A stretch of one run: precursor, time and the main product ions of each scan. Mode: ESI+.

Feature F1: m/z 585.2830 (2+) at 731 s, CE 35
951.182 30
950.717 33
950.286 33
921.534 29
920.131 32
849.997 100
841.087 28
836.393 46
836.133 32
789.322 33
789.153 29
742.998 33
731.684 72
649.901 34
616.063 35
615.851 38
605.297 31
561.979 36
561.793 28
526.138 34
520.607 31
473.653 29
460.470 35
460.411 31
441.839 33
414.550 72
356.038 47
336.402 33
332.829 33
329.465 32
251.142 50
226.640 35
202.572 29
200.705 31
194.011 32
159.161 31

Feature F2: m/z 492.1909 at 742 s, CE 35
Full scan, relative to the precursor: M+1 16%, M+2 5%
409.266 9
345.139 30
343.127 7
315.723 5
183.087 21
148.060 100

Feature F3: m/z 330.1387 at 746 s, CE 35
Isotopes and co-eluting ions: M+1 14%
199.163 94
189.950 73
185.149 72
171.787 69
131.992 77
131.983 77
131.975 83
127.090 75
127.080 69
120.868 91
116.148 100
104.089 69
104.075 66
104.072 68
104.065 61
102.906 57
102.904 74

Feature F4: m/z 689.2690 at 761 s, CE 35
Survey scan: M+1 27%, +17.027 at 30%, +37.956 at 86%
648.956 25
613.852 75
591.854 33
591.651 25
562.163 23
560.640 31
560.410 26
552.528 65
552.395 28
532.138 56
524.262 29
524.038 22
480.421 100
450.515 23
407.886 26
407.808 32
407.754 26
356.336 21
334.839 31
332.400 24
315.728 56
315.704 26
293.912 23
293.263 29
267.006 27
260.160 36
193.063 29

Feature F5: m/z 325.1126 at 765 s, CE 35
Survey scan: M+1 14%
269.148 20
268.144 100
212.082 3

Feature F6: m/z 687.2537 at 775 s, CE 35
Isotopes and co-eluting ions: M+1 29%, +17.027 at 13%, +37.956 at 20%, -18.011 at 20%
650.089 52
624.411 81
581.317 47
526.489 56
502.165 56
441.849 53
438.219 45
438.094 41
409.282 57
409.238 45
391.182 50
391.141 42
384.039 43
383.914 62
315.706 62
293.788 57
293.709 56
291.012 50
221.817 60
210.228 47
210.208 53
203.126 100

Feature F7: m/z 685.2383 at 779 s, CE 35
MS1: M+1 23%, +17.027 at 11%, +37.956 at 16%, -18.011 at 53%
636.729 39
636.674 30
605.793 51
581.875 48
559.154 36
558.976 39
526.126 41
510.039 40
507.520 36
507.271 41
441.969 29
441.725 33
409.290 78
365.885 43
356.401 31
315.728 100
235.132 34
235.119 40
226.286 35
224.168 37
224.147 28
213.271 29

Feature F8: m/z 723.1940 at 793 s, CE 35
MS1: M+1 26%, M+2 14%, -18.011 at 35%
718.417 18
718.193 22
717.989 14
711.940 16
711.720 21
650.217 18
649.897 17
614.230 21
600.650 17
581.725 18
581.674 23
552.105 14
510.515 17
480.392 14
472.355 39
468.145 15
441.884 16
441.870 16
422.982 18
409.281 100
392.148 20
335.382 29
315.733 44
283.348 16
258.856 16
258.762 14
258.720 20
258.033 15
258.021 15
256.780 13
256.737 15
224.017 15
223.961 21

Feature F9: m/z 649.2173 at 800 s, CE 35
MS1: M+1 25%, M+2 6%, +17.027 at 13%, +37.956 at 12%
645.543 39
619.535 28
619.324 25
556.989 33
556.921 34
552.493 46
552.346 34
528.996 25
528.831 24
526.276 41
526.195 73
524.820 23
524.717 27
524.563 25
480.405 27
480.349 23
409.270 100
348.394 26
348.229 30
334.831 27
276.269 51
187.015 24

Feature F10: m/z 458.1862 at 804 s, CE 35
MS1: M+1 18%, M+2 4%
437.224 49
433.763 64
428.398 48
428.367 52
428.316 68
415.264 73
415.124 47
411.255 50
409.278 93
385.232 98
374.977 43
315.727 100
248.741 41
248.722 49
243.823 65
178.797 44

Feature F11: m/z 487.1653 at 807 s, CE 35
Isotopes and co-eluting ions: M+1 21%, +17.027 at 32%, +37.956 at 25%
480.557 28
461.525 25
410.835 31
409.286 100
393.139 38
374.068 44
374.002 29
373.944 25
358.745 27
351.676 27
346.385 40
325.114 69
300.962 35
299.810 38
290.692 25
276.904 37
258.743 23
257.257 26
257.178 25
235.978 46
230.224 55
156.817 25
148.146 28
148.123 24
134.142 39
128.122 30

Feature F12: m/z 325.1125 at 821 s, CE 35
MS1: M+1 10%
269.148 16
268.144 100
212.082 4

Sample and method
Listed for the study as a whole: Petroselinum crispum, blank sample
Mass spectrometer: LTQ-FT (Thermo Fisher Scientific)
Sample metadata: organism: Petroselinum crispum; cultivar: Paramount; tissue: shoot; treatment: greenhouse grown, 34S labeled
Project: LC-MS analysis of parsley
Repository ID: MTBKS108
